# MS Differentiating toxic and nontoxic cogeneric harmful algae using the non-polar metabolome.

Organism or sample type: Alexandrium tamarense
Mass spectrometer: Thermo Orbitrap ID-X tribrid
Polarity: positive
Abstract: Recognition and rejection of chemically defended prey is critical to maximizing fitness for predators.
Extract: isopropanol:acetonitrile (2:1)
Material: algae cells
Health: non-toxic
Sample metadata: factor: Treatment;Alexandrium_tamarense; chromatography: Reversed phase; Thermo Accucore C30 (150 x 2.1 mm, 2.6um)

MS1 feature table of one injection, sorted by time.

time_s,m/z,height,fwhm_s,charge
270,338.342,5.7e5,6,1
270,879.636,5.6e5,4,1
270,656.525,5.0e5,4,-
270,978.603,4.3e5,3,-
270,814.620,5.6e5,4,-
270,634.562,3.8e5,4,1
271,604.494,3.0e6,5,1
271,609.449,1.6e6,4,1
271,1224.972,8.2e5,2,1
271,1099.675,7.3e5,6,1
271,1009.626,5.5e5,8,1
272,651.439,8.3e5,6,1
272,725.518,7.4e5,6,1
272,595.472,6.8e5,5,-
272,657.520,4.8e5,4,-
272,613.483,1.3e6,4,1
272,1247.940,1.1e6,5,1
272,285.242,1.1e6,4,-
272,369.352,1.1e6,7,1
272,173.449,4.9e5,8,-
272,1463.092,4.7e5,4,1
272,682.541,4.7e5,4,1
272,1221.924,4.3e5,4,1
273,658.541,2.8e6,7,1
273,750.586,2.3e6,5,1
273,1363.061,6.4e5,4,1
273,720.563,3.1e6,4,1
273,173.448,4.7e5,8,-
273,918.604,3.8e5,4,-
274,848.588,9.1e5,4,1
274,660.577,5.4e5,4,1
274,636.577,4.9e5,7,1
275,511.556,5.9e5,6,1
275,469.509,4.6e5,5,1
275,525.572,3.8e5,6,1
276,610.184,1.3e6,4,1
276,717.651,1.1e6,4,1
277,774.609,1.6e6,4,1
278,780.635,1.2e6,5,1
278,754.619,2.0e6,5,1
278,656.525,1.2e6,5,1
278,1129.685,1.1e6,6,1
278,416.373,5.3e5,14,-
278,661.480,4.7e5,6,1
278,644.525,4.4e5,5,-
278,914.651,4.0e5,11,-
279,797.589,4.6e5,4,1
280,632.525,7.6e5,5,1
280,942.682,4.6e5,7,1
281,450.467,1.3e6,5,1
281,732.556,7.6e5,5,1
281,958.734,3.8e5,8,1
282,649.588,2.0e6,4,1
282,705.651,7.1e5,4,1
282,1230.035,5.0e5,4,1
283,1138.956,1.3e6,4,1
283,691.635,1.2e6,4,1
283,413.266,6.7e5,11,-
283,492.405,5.8e5,43,-
283,392.288,5.4e5,45,-
283,919.558,4.2e5,6,1
283,1054.653,3.7e6,6,1
283,535.433,3.0e6,4,1
283,1047.877,2.3e6,4,1
283,530.478,6.6e5,4,1
283,437.345,4.9e5,14,1
283,495.441,4.1e5,3,1
284,949.605,9.0e5,5,1
284,958.677,8.4e5,4,1
284,986.708,5.9e5,5,1
284,694.619,5.4e5,6,-
284,499.539,5.3e5,2,-
284,1057.001,4.5e5,4,1
284,1028.755,8.3e5,4,1
284,1042.771,4.8e5,6,1
285,556.605,1.3e6,2,1
285,987.904,1.2e6,4,1
286,843.755,1.1e6,5,1
286,949.569,8.0e5,7,1
286,780.576,6.5e5,5,1
286,475.460,2.8e6,5,1
286,993.053,1.8e6,3,1
286,526.567,1.8e6,4,1
286,497.515,1.6e6,4,1
286,927.930,8.2e5,3,1
286,1007.069,7.4e5,3,1
286,511.531,6.8e5,4,1
286,568.614,6.3e5,4,1
286,590.536,4.3e5,4,1
286,926.687,4.2e5,4,1
286,898.656,4.1e5,6,1
286,413.266,3.8e5,3,-
287,772.594,3.4e6,4,1
287,806.591,3.2e6,5,1
287,880.666,2.6e6,5,1
287,687.496,1.2e6,3,1
287,777.549,1.1e6,4,1
287,611.465,1.1e6,4,1
287,710.572,7.3e5,3,1
287,1063.935,4.7e5,4,1
